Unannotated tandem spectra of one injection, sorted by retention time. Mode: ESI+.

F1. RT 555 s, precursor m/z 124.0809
Vs (over 70%) at m/z 124.082.
W (up to 10%) at m/z 122.091	111.048	106.066	83.055	83.042.

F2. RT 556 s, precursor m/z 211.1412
Vs (over 70%) at m/z 211.143.
M (10 to 30%) at m/z 95.082	86.089.
W (up to 10%) at m/z 183.146	154.072	153.072	140.147	97.071	94.060.

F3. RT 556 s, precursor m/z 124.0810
Vs (over 70%) at m/z 124.080.
M (10 to 30%) at m/z 106.065.
W (up to 10%) at m/z 84.035	83.052.

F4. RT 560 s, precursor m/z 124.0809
Vs (over 70%) at m/z 124.080.
W (up to 10%) at m/z 107.072	106.067	104.043	83.055.

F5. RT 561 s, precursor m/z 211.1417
Vs (over 70%) at m/z 211.142.
M (10 to 30%) at m/z 111.107	98.053.
W (up to 10%) at m/z 195.092	183.147	152.067	135.109	121.094	86.088	85.021.

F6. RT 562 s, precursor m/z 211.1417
Vs (over 70%) at m/z 211.140.
M (10 to 30%) at m/z 154.168	98.054	93.064.
W (up to 10%) at m/z 183.149	178.041	170.184	154.063	123.082	86.088.

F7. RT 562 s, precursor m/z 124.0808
Vs (over 70%) at m/z 124.081.
W (up to 10%) at m/z 116.968	106.067	105.063.

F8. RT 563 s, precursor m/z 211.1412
Vs (over 70%) at m/z 211.141.
M (10 to 30%) at m/z 86.089.
W (up to 10%) at m/z 187.105	158.094	156.069	154.068	140.146	138.122	98.049	84.036.

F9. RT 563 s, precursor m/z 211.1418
Vs (over 70%) at m/z 211.143.
M (10 to 30%) at m/z 183.156.
W (up to 10%) at m/z 192.052	151.088	140.142	136.119	135.111	98.051	86.085.

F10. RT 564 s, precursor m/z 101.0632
Vs (over 70%) at m/z 101.063.
M (10 to 30%) at m/z 88.494.

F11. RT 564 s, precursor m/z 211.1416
Vs (over 70%) at m/z 211.139.
M (10 to 30%) at m/z 98.056.
W (up to 10%) at m/z 154.069	139.107	137.099	121.097	114.078	94.060.

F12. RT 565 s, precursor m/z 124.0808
Vs (over 70%) at m/z 124.081.
M (10 to 30%) at m/z 106.067.
W (up to 10%) at m/z 107.058.

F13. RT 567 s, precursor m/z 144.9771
Vs (over 70%) at m/z 121.960.
M (10 to 30%) at m/z 144.976	131.955	123.959.
W (up to 10%) at m/z 135.965	127.971	122.963	118.059	98.049.

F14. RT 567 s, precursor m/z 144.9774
Vs (over 70%) at m/z 121.960.
M (10 to 30%) at m/z 144.978	123.958.
W (up to 10%) at m/z 131.957	122.964.

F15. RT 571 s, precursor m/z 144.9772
Vs (over 70%) at m/z 121.960.
M (10 to 30%) at m/z 144.975	123.957.
W (up to 10%) at m/z 133.955	131.953	122.963	90.050.

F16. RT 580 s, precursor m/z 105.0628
Vs (over 70%) at m/z 105.063.
M (10 to 30%) at m/z 79.045.
W (up to 10%) at m/z 95.038.

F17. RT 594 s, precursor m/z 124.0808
Vs (over 70%) at m/z 124.081.
W (up to 10%) at m/z 107.053	106.068	83.049.

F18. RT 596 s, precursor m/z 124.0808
Vs (over 70%) at m/z 124.081.
W (up to 10%) at m/z 122.094	106.065	83.048	82.044	80.052.

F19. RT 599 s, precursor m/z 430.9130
Vs (over 70%) at m/z 226.949	158.959	90.969.
M (10 to 30%) at m/z 226.975.
W (up to 10%) at m/z 429.265	227.955	192.073	162.984	159.966	106.960.

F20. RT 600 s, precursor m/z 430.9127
Vs (over 70%) at m/z 226.949.
S (30 to 70%) at m/z 158.959	90.969.
W (up to 10%) at m/z 429.192	428.340	345.711	251.117	207.084	202.129	92.969.

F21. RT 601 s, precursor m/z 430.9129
Vs (over 70%) at m/z 226.951.
S (30 to 70%) at m/z 158.956.
M (10 to 30%) at m/z 90.968.
W (up to 10%) at m/z 365.023	312.292	311.297	227.950	176.971	91.972	90.952.

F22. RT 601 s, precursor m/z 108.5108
Vs (over 70%) at m/z 86.997.
S (30 to 70%) at m/z 96.001.
M (10 to 30%) at m/z 105.009	97.001	77.995.
W (up to 10%) at m/z 106.009	95.004	87.995	80.930	79.987.

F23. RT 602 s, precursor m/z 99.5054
Vs (over 70%) at m/z 97.002.
S (30 to 70%) at m/z 87.997.
M (10 to 30%) at m/z 98.004	96.002	88.995	86.997.
W (up to 10%) at m/z 92.941	84.985	78.991	74.929.

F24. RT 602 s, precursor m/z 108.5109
Vs (over 70%) at m/z 96.002	86.996.
W (up to 10%) at m/z 106.007	105.007	99.006	97.001	95.004	87.997	85.998	77.990.

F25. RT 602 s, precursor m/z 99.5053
Vs (over 70%) at m/z 97.002.
S (30 to 70%) at m/z 87.997	86.996.
M (10 to 30%) at m/z 98.000	96.002.
W (up to 10%) at m/z 90.938	88.994	78.990	77.990	74.927.

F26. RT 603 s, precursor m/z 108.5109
Vs (over 70%) at m/z 96.002	86.996.
M (10 to 30%) at m/z 105.007	85.999.
W (up to 10%) at m/z 106.007	99.007	98.003	97.002	95.005	77.990.

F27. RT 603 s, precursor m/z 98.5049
Vs (over 70%) at m/z 97.002	96.002	86.996.
S (30 to 70%) at m/z 87.997.
M (10 to 30%) at m/z 77.989.
W (up to 10%) at m/z 95.006	90.937	88.996	86.054	86.000.

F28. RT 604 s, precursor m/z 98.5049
Vs (over 70%) at m/z 96.002	86.996.
S (30 to 70%) at m/z 97.002.
W (up to 10%) at m/z 95.002	90.940	88.993	87.997	85.998	78.989	77.990.

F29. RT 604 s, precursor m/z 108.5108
Vs (over 70%) at m/z 96.002	86.996.
M (10 to 30%) at m/z 95.004.
W (up to 10%) at m/z 106.008	105.008	104.010	98.008	97.004	85.998	77.990.

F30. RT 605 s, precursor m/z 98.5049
Vs (over 70%) at m/z 96.002	86.996.
M (10 to 30%) at m/z 97.002.
W (up to 10%) at m/z 95.004	90.938	89.003	87.997	87.122	86.000	77.991.

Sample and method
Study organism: Homo sapiens
Instrument: maXis
Preparation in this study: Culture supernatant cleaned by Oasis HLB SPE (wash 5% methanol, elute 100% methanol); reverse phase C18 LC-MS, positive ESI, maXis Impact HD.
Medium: tryptic soy broth
Setting: aerobic
Strain: Actinomyces sp. F0332
Material: culture supernatant
Method: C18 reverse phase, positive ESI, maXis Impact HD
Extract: SPE, 100% methanol elution
Dataset: HMP cultures full set
Keywords: bacteria, cultures, gut
